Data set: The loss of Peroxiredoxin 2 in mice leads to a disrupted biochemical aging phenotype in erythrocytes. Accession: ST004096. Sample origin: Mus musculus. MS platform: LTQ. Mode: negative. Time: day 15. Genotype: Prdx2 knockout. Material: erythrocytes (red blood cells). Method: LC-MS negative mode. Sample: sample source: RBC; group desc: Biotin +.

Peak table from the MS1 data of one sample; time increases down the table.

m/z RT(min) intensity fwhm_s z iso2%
606.8 3.48 1.2e3 4 - -
372.2 3.48 1.2e3 9 - -
385.4 3.48 9.2e2 2 - -
164.1 3.49 1.1e4 2 - -
192.2 3.49 1.5e3 3 - -
272.9 3.49 1.2e3 6 - -
149.1 3.50 9.6e3 3 - -
417.0 3.50 1.3e3 6 - -
402.8 3.50 9.3e2 5 - -
440.6 3.51 2.0e3 8 - -
278.2 3.51 1.3e3 5 - -
460.7 3.51 1.2e3 3 - -
500.6 3.51 1.2e3 11 - -
259.0 3.51 1.0e3 12 - -
564.4 3.51 1.0e3 5 - -
486.3 3.51 9.1e2 3 - -
120.3 3.51 2.1e3 4 - -
292.0 3.51 9.8e2 3 - -
315.2 3.52 1.6e3 8 - -
350.1 3.52 1.0e3 3 - -
144.3 3.53 7.2e3 3 - -
518.1 3.53 1.0e3 4 - -
314.3 3.54 1.2e3 1 - -
258.4 3.54 9.3e2 7 - -
313.3 3.54 2.6e3 2 - -
441.4 3.54 1.2e3 4 - -
436.6 3.54 1.1e3 4 - -
502.5 3.54 9.3e2 6 - -
264.2 3.55 1.3e3 10 - -
442.8 3.55 1.2e3 2 - -
585.4 3.55 1.1e3 4 - -
228.2 3.56 3.7e3 8 - -
202.3 3.56 2.5e3 3 - -
250.2 3.56 2.1e3 11 - -
460.4 3.56 9.9e2 6 - -
308.2 3.56 9.4e2 2 - -
464.8 3.56 9.3e2 2 - -
372.7 3.57 1.5e3 12 - -
527.5 3.57 9.3e2 3 - -
434.3 3.57 1.4e3 6 - -
371.0 3.57 1.2e3 5 - -
345.0 3.57 1.1e3 3 - -
424.5 3.57 9.7e2 9 - -
455.6 3.58 1.2e3 5 - -
476.4 3.59 1.3e3 10 - -
244.0 3.59 1.2e3 3 - -
222.2 3.60 1.4e3 10 - -
589.9 3.60 1.2e3 3 - -
502.7 3.60 1.1e3 2 - -
474.8 3.60 1.1e3 3 - -
478.4 3.60 1.0e3 9 - -
309.0 3.61 1.2e3 6 - -
530.7 3.61 9.6e2 4 1 -
473.9 3.61 9.6e2 1 - -
266.2 3.61 9.5e2 3 - -
374.4 3.61 9.2e2 6 - -
520.6 3.61 9.1e2 2 1 -
518.4 3.61 1.8e3 3 - -
246.4 3.61 1.4e3 4 - -
624.2 3.61 9.8e2 6 1 -
469.0 3.62 6.8e3 2 1 14
513.1 3.62 3.4e3 2 1 -
242.2 3.62 1.8e3 5 - -
456.7 3.62 1.6e3 17 - -
287.0 3.62 1.2e3 4 - -
451.7 3.62 1.1e3 6 - -
489.3 3.62 1.1e3 3 - -
620.2 3.62 1.0e3 7 - -
487.4 3.63 1.1e3 4 - -
304.0 3.63 1.1e3 4 - -
491.2 3.63 1.1e3 2 - -
507.1 3.63 9.5e2 3 - -
328.9 3.64 1.6e3 10 - -
332.6 3.64 1.3e3 9 - -
480.0 3.64 1.1e3 5 - -
389.5 3.64 1.1e3 2 - -
420.2 3.64 1.0e3 9 - -
351.9 3.64 1.2e3 3 - -
433.4 3.64 1.1e3 7 - -
224.2 3.64 1.1e3 4 - -
327.3 3.64 1.1e3 8 - -
577.7 3.64 1.0e3 3 - -
516.5 3.64 1.0e3 3 - -
375.0 3.64 9.1e2 3 - -
221.2 3.65 3.2e3 2 - -
142.1 3.65 1.2e3 13 - -
376.2 3.65 1.0e3 3 - -
563.9 3.65 9.6e2 4 - -
459.2 3.65 9.4e2 4 - -
505.9 3.66 1.4e3 6 - -
252.8 3.66 1.3e3 4 - -
432.4 3.66 1.1e3 4 - -
503.3 3.66 9.8e2 11 - -
144.4 3.67 6.6e3 6 - -
434.3 3.67 1.3e3 9 - -
524.1 3.67 1.4e3 7 - -
308.5 3.67 1.2e3 5 - -
382.5 3.67 1.1e3 8 - -
506.8 3.67 9.2e2 10 - -
325.2 3.68 2.6e3 2 1 -
267.0 3.68 2.0e3 16 - -
418.6 3.68 1.2e3 4 - -
519.4 3.68 1.1e3 3 - -
306.3 3.68 9.5e2 4 - -
450.7 3.68 9.2e2 5 - -
304.4 3.68 9.1e2 3 - -
258.9 3.69 1.3e3 5 - -
280.5 3.69 1.3e3 14 - -
492.7 3.69 1.1e3 4 - -
244.2 3.70 1.8e3 4 - -
344.3 3.70 1.0e3 6 - -
441.9 3.70 9.4e2 3 - -
384.8 3.70 1.2e3 5 - -
537.1 3.70 1.2e3 5 - -
302.7 3.72 9.6e2 2 - -
286.8 3.73 2.4e3 5 - -
312.2 3.73 1.8e3 6 - -
257.2 3.73 1.5e3 9 - -
409.0 3.73 1.1e3 3 - -
398.4 3.73 9.9e2 6 - -
500.7 3.74 1.1e3 5 - -
246.3 3.74 1.4e3 4 - -
252.0 3.74 1.1e3 6 - -
456.4 3.75 2.1e3 6 - -
206.2 3.75 1.2e3 11 - -
484.6 3.75 1.2e3 6 - -
431.7 3.75 9.8e2 6 - -
240.1 3.75 9.3e2 7 - -
326.9 3.76 1.7e3 3 - -
446.5 3.76 1.2e3 8 - -
376.8 3.76 1.2e3 3 - -
444.9 3.76 1.0e3 6 - -
512.5 3.76 1.0e3 4 - -
447.4 3.76 9.3e2 4 - -
494.4 3.76 9.3e2 8 - -
487.8 3.76 9.2e2 5 - -
446.9 3.77 2.1e3 3 - -
267.3 3.77 9.5e2 5 - -
443.3 3.77 9.4e2 2 - -
311.3 3.77 1.6e3 5 - -
392.7 3.77 1.3e3 7 - -
672.0 3.77 1.1e3 2 - -
592.6 3.77 1.0e3 6 - -
394.8 3.77 1.0e3 7 - -
498.6 3.77 1.0e3 3 - -
350.7 3.78 2.0e3 9 - -
250.2 3.78 1.7e3 2 - -
329.5 3.78 1.3e3 7 - -
362.5 3.78 1.1e3 9 - -
298.4 3.78 1.1e3 3 - -
437.0 3.78 1.1e3 4 - -
370.1 3.78 1.1e3 7 - -
477.4 3.78 1.0e3 6 - -
367.4 3.78 1.0e3 5 - -
278.3 3.78 1.0e3 3 - -
264.2 3.79 1.3e3 6 - -
575.7 3.80 1.1e3 2 - -
341.0 3.80 9.9e2 17 - -
301.1 3.80 2.6e3 4 1 -
476.0 3.80 1.1e3 4 - -
454.7 3.80 1.1e3 3 - -
363.1 3.81 1.6e3 5 - -
286.4 3.81 1.4e3 1 - -
326.5 3.81 1.2e3 2 - -
342.5 3.81 1.1e3 10 - -
316.6 3.82 2.5e3 31 - -
204.2 3.82 2.2e3 3 - -
262.0 3.82 1.6e3 3 - -
266.5 3.82 1.6e3 11 - -
258.7 3.82 1.2e3 5 - -
396.0 3.82 1.2e3 6 - -
314.5 3.82 1.1e3 7 - -
281.2 3.83 1.2e4 2 1 -
454.2 3.83 1.6e3 4 - -
590.1 3.83 1.5e3 6 - -
560.0 3.83 1.2e3 6 1 -
343.9 3.83 1.1e3 2 - -
387.0 3.83 1.1e3 4 - -
267.3 3.83 1.1e3 6 - -
591.2 3.83 9.9e2 4 - -
601.3 3.83 1.3e3 7 - -
300.4 3.84 2.3e3 5 - -
602.3 3.84 1.1e3 5 - -
524.6 3.84 1.0e3 8 - -
328.0 3.85 1.4e3 3 - -
388.0 3.85 1.0e3 5 - -
246.8 3.86 2.2e3 5 - -
207.1 3.86 1.9e3 17 - -
500.2 3.86 1.4e3 7 - -
439.6 3.86 1.1e3 4 - -
437.9 3.86 1.1e3 2 - -
433.6 3.86 1.0e3 4 - -
503.2 3.86 1.0e3 4 - -
311.2 3.86 1.6e3 16 - -
499.0 3.86 1.3e3 2 - -
516.3 3.86 1.1e3 5 - -
238.1 3.86 9.3e2 3 - -
434.2 3.87 1.6e3 3 - -
274.4 3.87 1.3e3 6 - -
396.0 3.87 1.1e3 7 - -
561.8 3.87 1.0e3 3 - -
315.2 3.87 1.0e3 2 - -
479.7 3.87 9.2e2 7 - -
345.6 3.88 9.3e2 5 - -
268.4 3.89 1.2e3 5 - -
414.2 3.89 1.0e3 4 - -
429.0 3.89 9.4e2 8 - -
302.7 3.90 1.1e3 6 - -
392.4 3.90 9.9e2 6 - -
313.3 3.90 1.9e3 5 - -
232.1 3.90 1.9e3 7 - -
248.3 3.90 1.1e3 2 - -
228.3 3.91 3.9e3 6 - -
417.9 3.91 1.7e3 4 - -
373.5 3.91 1.6e3 11 - -
640.8 3.91 9.9e2 3 - -
628.8 3.91 9.2e2 2 1 -
350.5 3.92 2.0e3 6 1 -
308.7 3.92 1.1e3 5 - -
379.0 3.92 9.1e2 1 - -
430.6 3.92 9.1e2 4 - -
523.2 3.93 1.2e3 3 - -
419.2 3.93 1.1e3 6 - -
335.6 3.93 1.1e3 12 - -
252.0 3.93 1.0e3 8 - -
524.3 3.93 1.4e3 5 - -
267.0 3.94 1.7e3 9 - -
435.5 3.94 9.2e2 5 - -
478.3 3.95 1.7e3 3 - -
363.4 3.95 1.4e3 3 - -
429.7 3.95 1.1e3 4 - -
585.8 3.95 9.9e2 3 - -
414.3 3.95 9.8e2 4 - -
446.9 3.95 9.2e2 4 - -
541.3 3.96 1.5e3 2 - -
484.4 3.96 1.1e3 6 - -
526.4 3.96 1.1e3 3 - -
321.6 3.96 1.1e3 4 - -
533.9 3.96 1.0e3 2 - -
387.9 3.96 9.9e2 8 - -
476.9 3.96 9.1e2 5 - -
340.6 3.96 9.1e2 4 - -
202.3 3.96 2.2e3 4 - -
223.1 3.96 1.3e3 14 - -
325.1 3.96 1.3e3 6 - -
429.2 3.96 1.3e3 3 - -
540.2 3.96 1.3e3 4 - -
353.6 3.96 1.2e3 3 - -
416.4 3.96 1.0e3 2 - -
575.7 3.96 1.0e3 3 - -
460.8 3.96 1.0e3 7 - -
312.5 3.97 3.5e3 28 - -
582.4 3.97 1.1e3 5 - -
242.3 3.98 1.0e4 2 - -
243.1 3.98 3.4e3 9 - -
228.2 3.98 2.7e3 3 - -
156.3 3.98 2.1e3 11 - -
286.8 3.98 1.9e3 14 - -
303.5 3.98 1.8e3 3 - -
428.1 3.98 1.5e3 4 - -
329.6 3.98 1.2e3 11 - -
314.6 3.98 1.1e3 6 - -
298.3 3.99 2.0e3 2 - -
612.8 3.99 9.8e2 6 - -
437.1 4.00 1.5e3 3 - -
348.1 4.00 1.2e3 5 - -
424.6 4.00 1.1e3 3 - -
704.5 4.00 9.2e2 4 - -
478.0 4.01 1.6e3 9 - -
445.0 4.01 9.9e2 4 - -
384.8 4.01 9.3e2 8 - -
120.4 4.02 3.0e3 12 - -
502.5 4.02 1.4e3 8 - -
446.4 4.02 1.2e3 3 - -
608.2 4.02 9.2e2 3 - -
333.6 4.03 3.2e3 36 - -
370.7 4.03 1.6e3 13 - -
258.7 4.03 1.5e3 3 - -
264.3 4.03 1.4e3 18 - -
396.6 4.03 1.4e3 7 - -
365.2 4.03 1.1e3 8 - -
465.6 4.03 1.1e3 2 - -
412.5 4.03 1.0e3 9 - -
415.6 4.03 9.5e2 3 - -
616.6 4.03 9.2e2 7 - -
259.1 4.03 2.1e3 4 - -
272.7 4.03 1.9e3 25 - -
286.5 4.03 1.6e3 3 - -
462.6 4.03 1.2e3 11 - -
331.7 4.03 1.1e3 4 - -
479.1 4.03 1.0e3 4 - -
568.2 4.03 1.0e3 12 - -
365.8 4.03 9.6e2 4 - -
313.1 4.04 7.9e3 3 - -
252.1 4.04 1.8e3 3 - -
389.2 4.04 1.7e3 2 1 -
433.9 4.04 1.6e3 2 - -
326.5 4.04 1.3e3 4 - -
323.1 4.04 1.2e3 4 - -
482.0 4.04 1.1e3 4 - -
549.9 4.04 1.0e3 2 - -
196.1 4.05 1.9e3 12 - -
484.8 4.05 1.8e3 4 1 -
372.7 4.05 1.6e3 18 - -
301.1 4.05 1.6e3 2 - -
475.4 4.05 1.6e3 3 - -
547.2 4.05 1.5e3 3 - -
618.5 4.05 1.4e3 7 - -
226.2 4.05 1.4e3 10 - -
294.6 4.05 1.3e3 4 - -
613.7 4.05 1.2e3 3 - -
343.3 4.05 1.2e3 4 - -
724.2 4.05 1.1e3 3 - -
591.3 4.05 1.1e3 3 - -
640.3 4.05 1.1e3 4 - -
462.1 4.05 1.1e3 4 - -
634.1 4.05 1.0e3 3 - -
491.3 4.05 9.9e2 3 - -
500.5 4.05 9.5e2 3 - -
250.4 4.05 4.3e3 3 - -
215.1 4.05 4.2e3 4 - -
587.3 4.05 2.8e3 2 - -
529.9 4.05 2.7e3 3 - -
427.3 4.05 1.7e3 3 - -
601.8 4.05 1.5e3 3 - -
208.2 4.05 1.5e3 5 - -
270.2 4.05 1.4e3 8 - -
658.5 4.05 1.4e3 2 - -
216.2 4.05 1.4e3 8 - -
608.4 4.05 1.3e3 6 - -
278.3 4.05 1.3e3 5 - -
466.4 4.05 1.2e3 2 - -
606.6 4.05 1.2e3 2 - -
423.1 4.05 1.2e3 4 - -
649.9 4.05 1.1e3 4 - -
655.2 4.05 1.0e3 2 - -
446.9 4.05 1.0e3 2 - -
494.9 4.05 1.0e3 3 - -
379.8 4.05 9.5e2 4 - -
627.6 4.05 9.4e2 3 - -
314.8 4.06 1.3e4 3 1 -
219.1 4.06 1.0e4 3 - -
218.1 4.06 5.3e3 3 - -
253.2 4.06 4.7e3 5 - -
178.2 4.06 4.1e3 3 - -
355.2 4.06 3.9e3 2 - -
589.1 4.06 3.1e3 1 - -
239.1 4.06 2.8e3 3 - -
174.1 4.06 2.6e3 3 - -
222.0 4.06 2.6e3 2 - -
438.0 4.06 2.5e3 4 1 -
191.1 4.06 2.5e3 2 - -
296.4 4.06 2.4e3 3 - -
523.2 4.06 2.2e3 3 - -
586.4 4.06 1.9e3 3 - -
785.1 4.06 1.7e3 4 - -
294.0 4.06 1.5e3 6 - -
443.0 4.06 1.5e3 7 - -
110.2 4.06 1.5e3 3 - -
367.6 4.06 1.3e3 4 - -
409.6 4.06 1.3e3 3 - -
667.7 4.06 1.2e3 4 - -
337.4 4.06 1.2e3 3 - -
620.4 4.06 1.2e3 3 - -
577.8 4.06 1.2e3 3 - -
489.5 4.06 1.1e3 4 - -
447.8 4.06 1.1e3 3 - -
745.8 4.06 1.1e3 3 - -
614.5 4.06 1.1e3 4 - -
326.0 4.06 1.0e3 7 - -
657.0 4.06 1.0e3 3 - -
576.0 4.06 1.0e3 2 - -
383.0 4.06 9.9e2 4 - -
560.3 4.06 9.7e2 3 - -
749.5 4.06 9.7e2 4 - -
464.7 4.06 9.6e2 3 - -
307.3 4.06 9.1e2 3 - -
316.4 4.07 7.3e3 3 - -
203.1 4.07 7.2e3 3 - -
155.3 4.07 6.7e3 4 - -
314.2 4.07 6.0e3 3 - -
175.8 4.07 3.8e3 2 - -
585.9 4.07 2.7e3 3 - -
476.7 4.07 2.3e3 1 - -
470.7 4.07 1.8e3 2 1 -
632.1 4.07 1.8e3 3 - -
519.2 4.07 1.8e3 3 - -
128.3 4.07 1.8e3 9 - -
592.1 4.07 1.6e3 2 1 -
234.2 4.07 1.6e3 3 - -
494.3 4.07 1.6e3 4 - -
258.1 4.07 1.4e3 2 - -
420.2 4.07 1.4e3 2 - -
348.6 4.07 1.3e3 8 - -
236.0 4.07 1.3e3 4 - -
572.7 4.07 1.2e3 3 - -
669.4 4.07 1.1e3 5 - -
441.4 4.07 1.0e3 8 - -
492.3 4.07 1.0e3 5 - -
691.8 4.07 1.0e3 2 - -
